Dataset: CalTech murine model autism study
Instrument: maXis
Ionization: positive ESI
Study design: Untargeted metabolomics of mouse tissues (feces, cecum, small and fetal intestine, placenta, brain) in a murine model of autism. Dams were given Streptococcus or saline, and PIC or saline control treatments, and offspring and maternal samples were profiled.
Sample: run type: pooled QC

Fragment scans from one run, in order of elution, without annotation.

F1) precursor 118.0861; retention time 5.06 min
strong (>30%): 118.084
medium (5-30%): 103.020 115.058

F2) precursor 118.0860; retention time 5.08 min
strong (>30%): 118.086
medium (5-30%): 75.950

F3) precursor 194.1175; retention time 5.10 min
strong (>30%): 194.115
medium (5-30%): 89.059 122.002 127.956 135.042 136.959 137.967 149.012 177.099 181.062

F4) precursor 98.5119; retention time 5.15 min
strong (>30%): 77.001 87.005 96.007

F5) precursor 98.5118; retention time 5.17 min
strong (>30%): 86.003 87.004 95.009 96.010
medium (5-30%): 81.962

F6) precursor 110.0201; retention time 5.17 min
strong (>30%): 87.005 90.006 96.009 99.012 108.014

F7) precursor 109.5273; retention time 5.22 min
strong (>30%): 82.998 87.004 96.008 98.013 99.015
medium (5-30%): 97.011 97.987 99.949 101.017

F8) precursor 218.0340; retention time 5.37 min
strong (>30%): 98.975 116.988 152.976 153.983 156.987 159.013 173.126 177.038 184.998 186.019

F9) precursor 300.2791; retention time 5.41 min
strong (>30%): 300.280
medium (5-30%): 118.922 140.145 141.147 152.986 172.949 185.163 209.153 252.948 263.096

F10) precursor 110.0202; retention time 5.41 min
strong (>30%): 87.004 99.014
medium (5-30%): 77.021 77.998 83.997 86.006 95.032 96.008 97.012 98.017

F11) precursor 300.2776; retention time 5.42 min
strong (>30%): 300.278
medium (5-30%): 123.121 137.061 195.020 236.985 260.969 261.182 263.734 264.231 298.143

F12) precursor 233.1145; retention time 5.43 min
strong (>30%): 233.113
medium (5-30%): 123.079 143.015 175.095 185.068 189.002 194.074 205.015 206.987 222.107

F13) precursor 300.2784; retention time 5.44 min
strong (>30%): 300.280
medium (5-30%): 117.071 140.143 209.152 235.168 263.735
weak (<5%): 200.057 256.092 256.239 277.013

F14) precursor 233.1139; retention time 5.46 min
strong (>30%): 233.115
medium (5-30%): 128.984 132.952 160.012 166.036 177.013 190.117 211.984 221.054 223.059

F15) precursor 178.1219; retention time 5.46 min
strong (>30%): 178.124
medium (5-30%): 91.054 102.979 125.097 134.999 154.976 155.028 158.975 159.014 161.097

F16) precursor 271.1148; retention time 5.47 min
strong (>30%): 271.114
medium (5-30%): 81.070 134.884 152.949 164.918 173.954 211.065 228.190 234.217 253.060

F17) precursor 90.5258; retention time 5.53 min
strong (>30%): 79.018 87.005 88.024
medium (5-30%): 77.998

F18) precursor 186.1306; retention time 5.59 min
strong (>30%): 98.976 158.009 163.118 186.132
medium (5-30%): 75.025 84.959 116.984 140.001 163.024 164.032

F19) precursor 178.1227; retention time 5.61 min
strong (>30%): 98.975 119.050 178.125
medium (5-30%): 115.962 134.971 135.928 143.005 161.003 164.001 164.880

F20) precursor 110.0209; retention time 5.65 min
strong (>30%): 77.998 87.004
medium (5-30%): 82.996 96.010 98.013 98.998

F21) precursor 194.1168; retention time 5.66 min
strong (>30%): 194.119
medium (5-30%): 89.060 123.014 135.045 136.052 146.991 151.111 153.981 175.031 177.128

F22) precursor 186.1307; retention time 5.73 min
strong (>30%): 145.104 163.112 181.127 186.131
medium (5-30%): 77.004 98.980 116.986 134.994 164.027 164.120

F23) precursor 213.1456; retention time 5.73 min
strong (>30%): 213.146
medium (5-30%): 147.993 149.072 150.970 151.113 182.856 191.977 195.130 200.078 206.033

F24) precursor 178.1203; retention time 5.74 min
strong (>30%): 119.048 178.123
medium (5-30%): 110.045 116.982 129.070 130.965 136.928 142.924 155.058 167.074

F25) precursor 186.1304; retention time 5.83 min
strong (>30%): 145.104 163.116 186.134
medium (5-30%): 75.027 98.974 139.998 164.030 164.116 176.023 181.127

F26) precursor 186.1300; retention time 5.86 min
strong (>30%): 98.976 145.104 163.114 186.130
medium (5-30%): 132.040 158.012 163.003 164.031 164.062 181.129

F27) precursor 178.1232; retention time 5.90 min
strong (>30%): 119.049 178.120
medium (5-30%): 94.996 98.975 103.020 112.989 154.942 159.037 165.006 167.046

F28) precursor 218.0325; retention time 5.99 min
strong (>30%): 132.882 137.989 150.025 157.119 159.001 161.038 186.064 195.006 195.087 196.959

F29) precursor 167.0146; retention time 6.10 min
strong (>30%): 84.960 125.985
medium (5-30%): 79.053 88.984 131.001 131.032 143.998 148.047 149.094 156.087

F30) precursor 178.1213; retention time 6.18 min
strong (>30%): 119.049 178.124
medium (5-30%): 98.971 136.086 136.928 137.091 150.943 158.955 159.008 165.008
